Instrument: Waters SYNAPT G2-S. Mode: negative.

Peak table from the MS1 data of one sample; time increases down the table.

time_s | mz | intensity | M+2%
301 | 179.072 | 4.4e2 | -
301 | 245.042 | 4.0e2 | -
301 | 135.081 | 3.9e2 | -
301 | 555.045 | 3.5e2 | -
301 | 341.027 | 3.4e2 | -
301 | 218.979 | 3.2e2 | -
301 | 333.735 | 3.1e2 | -
302 | 385.184 | 3.7e3 | -
302 | 268.154 | 2.6e3 | -
302 | 456.154 | 2.3e3 | -
302 | 457.076 | 1.2e3 | -
302 | 483.100 | 1.1e3 | -
302 | 246.076 | 5.1e2 | -
302 | 479.099 | 4.0e2 | -
302 | 541.026 | 3.0e2 | -
303 | 215.107 | 2.7e3 | -
303 | 461.069 | 1.2e3 | -
303 | 379.045 | 8.7e2 | -
303 | 381.226 | 7.4e2 | -
303 | 327.083 | 5.1e2 | -
303 | 425.141 | 4.7e2 | -
303 | 404.171 | 4.4e2 | -
303 | 505.130 | 3.1e2 | -
304 | 227.107 | 1.0e3 | -
304 | 245.117 | 9.7e2 | -
304 | 305.062 | 4.4e2 | -
304 | 281.044 | 3.5e2 | -
304 | 759.246 | 3.3e2 | -
305 | 284.150 | 2.3e3 | -
305 | 409.145 | 5.9e2 | -
305 | 286.165 | 5.9e2 | -
305 | 347.184 | 5.3e2 | -
305 | 393.156 | 4.8e2 | -
305 | 507.113 | 4.5e2 | -
305 | 285.135 | 3.9e2 | -
305 | 332.116 | 3.7e2 | -
305 | 315.102 | 3.7e2 | -
305 | 495.183 | 3.3e2 | -
306 | 256.155 | 2.8e3 | -
306 | 527.082 | 7.5e2 | -
306 | 359.169 | 7.2e2 | -
306 | 276.086 | 6.4e2 | -
306 | 262.110 | 5.3e2 | -
306 | 457.157 | 4.6e2 | -
306 | 376.102 | 3.3e2 | -
306 | 244.998 | 3.1e2 | -
307 | 292.002 | 1.5e3 | -
307 | 268.037 | 1.4e3 | -
307 | 323.134 | 9.5e2 | -
307 | 320.151 | 7.7e2 | -
307 | 288.180 | 7.7e2 | -
307 | 373.094 | 7.2e2 | -
307 | 197.082 | 6.8e2 | -
307 | 435.218 | 3.6e2 | -
307 | 391.148 | 3.3e2 | -
308 | 211.043 | 3.2e3 | -
308 | 347.206 | 7.8e2 | -
308 | 427.194 | 5.7e2 | -
308 | 521.125 | 5.1e2 | -
308 | 206.082 | 3.5e2 | -
309 | 379.141 | 2.3e3 | -
309 | 273.170 | 7.6e2 | -
309 | 386.087 | 7.5e2 | -
309 | 238.891 | 5.3e2 | -
309 | 201.112 | 5.2e2 | -
309 | 421.109 | 5.1e2 | -
309 | 333.154 | 4.7e2 | -
309 | 262.112 | 4.6e2 | -
309 | 553.189 | 4.5e2 | -
309 | 352.823 | 4.3e2 | -
309 | 486.177 | 4.2e2 | -
309 | 306.135 | 3.9e2 | -
309 | 225.113 | 3.6e2 | -
309 | 425.178 | 3.2e2 | -
311 | 265.144 | 1.5e3 | -
311 | 305.063 | 4.9e2 | -
311 | 186.930 | 3.6e2 | -
311 | 381.154 | 3.4e2 | -
312 | 292.996 | 1.0e3 | -
312 | 212.046 | 5.2e2 | -
312 | 152.917 | 4.7e2 | -
313 | 381.099 | 1.6e3 | -
313 | 448.215 | 1.3e3 | -
313 | 361.185 | 1.0e3 | -
313 | 451.154 | 9.8e2 | -
313 | 240.124 | 7.6e2 | -
313 | 581.139 | 6.0e2 | -
313 | 477.137 | 5.2e2 | -
313 | 240.042 | 4.2e2 | -
313 | 380.145 | 3.7e2 | -
314 | 452.193 | 4.8e3 | -
314 | 483.174 | 4.4e3 | 7
314 | 503.117 | 2.1e3 | -
314 | 199.097 | 1.4e3 | -
314 | 193.035 | 1.2e3 | -
314 | 481.135 | 6.9e2 | -
314 | 287.055 | 6.9e2 | -
314 | 323.076 | 6.1e2 | -
314 | 243.160 | 5.6e2 | -
314 | 528.087 | 4.0e2 | -
314 | 375.163 | 3.1e2 | -
314 | 623.063 | 3.0e2 | -
315 | 155.107 | 1.3e3 | -
315 | 550.159 | 6.9e2 | -
315 | 443.189 | 6.3e2 | -
315 | 221.079 | 5.9e2 | -
315 | 572.144 | 5.5e2 | -
315 | 295.154 | 3.1e2 | -
315 | 417.211 | 2.9e2 | -
316 | 283.060 | 3.3e3 | -
316 | 391.195 | 1.9e3 | -
316 | 157.087 | 8.6e2 | -
316 | 320.152 | 8.0e2 | -
316 | 200.129 | 5.2e2 | -
316 | 196.098 | 2.9e2 | -
317 | 475.084 | 1.1e3 | -
317 | 411.165 | 3.9e2 | -
317 | 371.168 | 3.9e2 | -
318 | 355.137 | 2.5e3 | -
318 | 284.149 | 2.4e3 | -
318 | 334.132 | 1.2e3 | -
318 | 509.036 | 8.0e2 | -
318 | 162.023 | 5.1e2 | -
318 | 399.163 | 3.6e2 | -
319 | 435.221 | 1.2e3 | -
319 | 429.170 | 3.2e2 | -
320 | 473.142 | 4.5e3 | -
320 | 270.134 | 1.2e3 | -
320 | 373.185 | 1.0e3 | -
320 | 256.155 | 8.3e2 | -
320 | 278.879 | 6.1e2 | -
320 | 282.134 | 5.8e2 | -
321 | 180.912 | 1.3e3 | -
321 | 339.108 | 1.3e3 | -
321 | 245.139 | 1.3e3 | -
321 | 571.108 | 1.1e3 | -
321 | 260.873 | 4.7e2 | -
321 | 261.007 | 4.3e2 | -
321 | 186.929 | 4.3e2 | -
321 | 299.185 | 3.7e2 | -
323 | 266.139 | 3.5e3 | -
323 | 383.042 | 1.6e3 | -
323 | 459.221 | 7.2e2 | -
323 | 495.052 | 5.4e2 | -
323 | 232.995 | 5.4e2 | -
323 | 386.088 | 3.8e2 | -
323 | 381.226 | 3.5e2 | -
323 | 358.839 | 3.4e2 | -
323 | 218.907 | 3.2e2 | -
324 | 473.069 | 4.5e3 | -
324 | 297.039 | 2.5e3 | -
324 | 306.062 | 1.0e3 | -
324 | 263.128 | 1.0e3 | -
324 | 593.017 | 6.9e2 | -
324 | 259.097 | 6.8e2 | -
324 | 286.039 | 5.5e2 | -
324 | 571.035 | 5.2e2 | -
324 | 363.181 | 4.5e2 | -
324 | 254.101 | 4.3e2 | -
324 | 375.164 | 4.2e2 | -
324 | 345.154 | 3.9e2 | -
325 | 433.111 | 2.9e3 | -
325 | 547.072 | 1.3e3 | -
325 | 273.076 | 1.3e3 | -
325 | 157.123 | 8.3e2 | -
325 | 471.089 | 6.2e2 | -
325 | 531.075 | 5.2e2 | -
325 | 569.053 | 4.6e2 | -
325 | 343.138 | 4.4e2 | -
325 | 316.070 | 3.9e2 | -
325 | 271.115 | 3.6e2 | -
325 | 199.134 | 3.4e2 | -
326 | 323.077 | 8.4e2 | -
326 | 299.054 | 5.7e2 | -
326 | 248.900 | 3.8e2 | -
326 | 384.047 | 3.4e2 | -
327 | 323.196 | 7.8e2 | -
327 | 191.144 | 7.2e2 | -
328 | 439.158 | 3.4e3 | -
328 | 447.125 | 4.3e2 | -
328 | 171.102 | 3.8e2 | -
328 | 360.111 | 3.2e2 | -
328 | 321.061 | 3.0e2 | -
329 | 201.113 | 4.1e3 | -
329 | 199.097 | 3.9e3 | -
329 | 473.142 | 3.8e3 | -
329 | 243.123 | 1.3e3 | -
329 | 559.108 | 4.3e2 | -
329 | 225.113 | 3.7e2 | -
329 | 111.009 | 3.4e2 | -
330 | 221.079 | 2.8e3 | -
330 | 371.078 | 2.0e3 | -
330 | 319.046 | 1.1e3 | -
330 | 280.118 | 8.1e2 | -
330 | 285.170 | 7.5e2 | -
330 | 211.097 | 6.2e2 | -
330 | 341.028 | 4.7e2 | -
330 | 137.098 | 3.9e2 | -
331 | 377.180 | 1.0e3 | -
331 | 527.081 | 1.0e3 | -
331 | 269.139 | 6.8e2 | -
331 | 369.117 | 6.3e2 | -
331 | 351.049 | 6.3e2 | -
331 | 130.965 | 5.0e2 | -
332 | 410.125 | 4.8e3 | 5
332 | 149.025 | 8.3e2 | -
332 | 427.195 | 5.7e2 | -
332 | 283.024 | 4.3e2 | -
332 | 423.167 | 3.3e2 | -
333 | 364.996 | 4.2e3 | -
333 | 273.171 | 1.1e3 | -
333 | 388.167 | 4.2e2 | -
333 | 433.204 | 3.0e2 | -
335 | 395.169 | 3.1e3 | -
335 | 229.018 | 1.2e3 | -
335 | 174.956 | 9.2e2 | -
335 | 214.145 | 6.1e2 | -
335 | 530.071 | 4.4e2 | -
335 | 514.070 | 3.8e2 | -
335 | 397.058 | 3.6e2 | -
336 | 116.035 | 1.3e3 | -
336 | 362.088 | 8.5e2 | -
336 | 463.121 | 8.3e2 | -
336 | 270.134 | 8.1e2 | -
336 | 411.166 | 5.3e2 | -
336 | 191.020 | 5.2e2 | -
336 | 372.145 | 5.1e2 | -
336 | 364.180 | 4.1e2 | -
336 | 347.206 | 4.0e2 | -
336 | 200.010 | 3.8e2 | -
336 | 424.143 | 3.6e2 | -
336 | 310.105 | 3.5e2 | -
336 | 330.136 | 3.1e2 | -
337 | 242.139 | 3.6e3 | -
337 | 459.091 | 2.4e3 | -
337 | 505.133 | 1.0e3 | -
337 | 345.153 | 9.5e2 | -
337 | 259.098 | 7.4e2 | -
337 | 453.173 | 6.3e2 | -
337 | 189.113 | 5.5e2 | -
337 | 483.149 | 4.7e2 | -
337 | 366.992 | 4.4e2 | -
337 | 283.118 | 4.2e2 | -
337 | 282.142 | 4.0e2 | -
337 | 187.097 | 3.4e2 | -
337 | 332.152 | 3.1e2 | -
338 | 196.098 | 2.3e3 | -
338 | 447.126 | 1.1e3 | -
338 | 287.106 | 1.0e3 | -
338 | 397.146 | 8.0e2 | -
338 | 413.180 | 6.9e2 | -
338 | 477.137 | 5.9e2 | -
338 | 373.150 | 3.8e2 | -
338 | 639.140 | 3.1e2 | -
338 | 371.206 | 2.9e2 | -
339 | 267.066 | 5.2e3 | -
339 | 175.025 | 3.4e3 | -
339 | 199.007 | 3.3e3 | -
339 | 252.042 | 2.3e3 | -
339 | 541.062 | 2.3e3 | -
339 | 563.042 | 2.1e3 | -
339 | 511.081 | 2.0e3 | -
339 | 113.024 | 1.6e3 | -
339 | 777.108 | 1.4e3 | -
339 | 445.076 | 1.3e3 | -
339 | 195.046 | 6.1e2 | -
339 | 223.039 | 5.2e2 | -
339 | 262.111 | 4.5e2 | -
339 | 573.052 | 3.7e2 | -
340 | 245.139 | 3.2e3 | -
340 | 343.117 | 2.2e3 | -
340 | 415.187 | 1.5e3 | -
340 | 166.087 | 1.2e3 | -
340 | 254.140 | 1.2e3 | -
340 | 433.111 | 8.1e2 | -
340 | 299.184 | 7.8e2 | -
340 | 452.192 | 7.1e2 | -
340 | 229.145 | 3.6e2 | -
341 | 285.040 | 3.0e3 | -
341 | 449.106 | 2.3e3 | -
341 | 273.076 | 6.1e2 | -
341 | 366.002 | 5.3e2 | -
341 | 346.131 | 4.5e2 | -
341 | 225.056 | 4.4e2 | -
341 | 374.188 | 3.6e2 | -
341 | 367.001 | 3.6e2 | -
342 | 221.079 | 4.7e3 | -
342 | 373.128 | 4.0e3 | -
342 | 479.099 | 2.7e3 | -
342 | 445.241 | 2.4e3 | -
342 | 281.139 | 2.3e3 | -
342 | 507.147 | 1.9e3 | -
342 | 354.987 | 1.4e3 | -
342 | 319.045 | 1.1e3 | -
342 | 452.955 | 9.6e2 | -
342 | 475.084 | 7.5e2 | -
342 | 119.050 | 7.3e2 | -
342 | 343.211 | 6.8e2 | -
342 | 429.174 | 5.1e2 | -
342 | 401.142 | 5.0e2 | -
342 | 289.109 | 4.6e2 | -
342 | 443.187 | 4.0e2 | -
342 | 223.097 | 3.6e2 | -
342 | 573.124 | 3.5e2 | -
342 | 218.021 | 3.2e2 | -
342 | 299.188 | 3.2e2 | -
343 | 335.004 | 3.6e3 | -
343 | 358.132 | 2.8e3 | -
343 | 201.113 | 2.1e3 | -
343 | 241.145 | 1.7e3 | -
343 | 269.139 | 8.6e2 | -
343 | 371.079 | 8.3e2 | -
343 | 297.169 | 8.0e2 | -
343 | 251.129 | 5.9e2 | -
343 | 555.041 | 5.7e2 | -
343 | 297.136 | 5.6e2 | -
343 | 405.071 | 5.6e2 | -
343 | 468.950 | 3.2e2 | -
344 | 557.129 | 2.6e3 | 11
344 | 473.106 | 2.2e3 | -
344 | 385.149 | 1.2e3 | -
344 | 284.150 | 1.1e3 | -
344 | 318.061 | 1.1e3 | -
344 | 389.177 | 1.0e3 | -
344 | 256.155 | 9.9e2 | -
344 | 266.102 | 5.9e2 | -
344 | 242.997 | 5.7e2 | -
344 | 457.203 | 3.7e2 | -
346 | 421.206 | 4.1e3 | -
346 | 371.133 | 3.3e3 | -
346 | 525.031 | 2.6e3 | -
346 | 197.118 | 1.5e3 | -
346 | 401.179 | 1.0e3 | -
346 | 507.112 | 9.2e2 | -
346 | 541.026 | 5.3e2 | -
346 | 357.100 | 5.1e2 | -
346 | 185.119 | 4.0e2 | -
346 | 137.061 | 3.9e2 | -
346 | 247.100 | 3.5e2 | -
346 | 237.124 | 3.4e2 | -
347 | 443.190 | 2.0e3 | -
347 | 439.163 | 1.9e3 | -
347 | 409.177 | 1.8e3 | -
347 | 306.994 | 9.0e2 | -
347 | 621.103 | 6.2e2 | -
347 | 285.170 | 5.4e2 | -
347 | 315.180 | 4.4e2 | -
348 | 363.165 | 4.6e3 | -
348 | 429.211 | 3.5e3 | -
348 | 459.222 | 1.7e3 | -
348 | 553.098 | 1.5e3 | 15
348 | 287.186 | 1.1e3 | -
348 | 301.147 | 1.1e3 | -
348 | 373.149 | 1.0e3 | -
348 | 370.965 | 4.3e2 | -
348 | 407.190 | 3.6e2 | -
348 | 471.083 | 3.3e2 | -
349 | 257.082 | 3.4e3 | -
349 | 271.155 | 3.1e3 | -
349 | 525.152 | 2.1e3 | -
349 | 407.005 | 1.9e3 | -
349 | 267.134 | 1.1e3 | -
349 | 370.982 | 7.3e2 | -
349 | 255.160 | 6.9e2 | -
349 | 116.929 | 5.4e2 | -
349 | 379.011 | 4.5e2 | -
349 | 227.038 | 4.3e2 | -
349 | 1105.528 | 3.9e2 | -
349 | 487.179 | 3.5e2 | -
350 | 339.117 | 2.3e3 | -
350 | 442.148 | 1.5e3 | -
350 | 429.175 | 1.4e3 | -
350 | 423.166 | 7.2e2 | -
350 | 292.122 | 7.0e2 | -
350 | 208.098 | 6.7e2 | -
350 | 266.140 | 5.8e2 | -
350 | 203.082 | 4.3e2 | -
351 | 419.227 | 4.2e3 | -
351 | 432.222 | 3.3e3 | -
351 | 217.017 | 2.6e3 | -
351 | 367.175 | 2.4e3 | -
351 | 362.162 | 1.3e3 | -
351 | 359.133 | 1.2e3 | -
351 | 225.113 | 8.3e2 | -
351 | 425.178 | 7.9e2 | -
351 | 253.144 | 6.7e2 | -
351 | 291.090 | 6.6e2 | -
351 | 325.092 | 5.2e2 | -
351 | 529.061 | 4.3e2 | -
351 | 496.221 | 3.2e2 | -
351 | 399.201 | 3.0e2 | -
352 | 245.139 | 4.0e3 | -
352 | 477.139 | 2.7e3 | -
352 | 175.025 | 2.1e3 | -
352 | 349.164 | 2.1e3 | -
352 | 287.149 | 1.9e3 | -
352 | 503.080 | 1.7e3 | -
352 | 321.062 | 1.6e3 | -
352 | 137.025 | 1.6e3 | -
352 | 113.024 | 1.1e3 | -
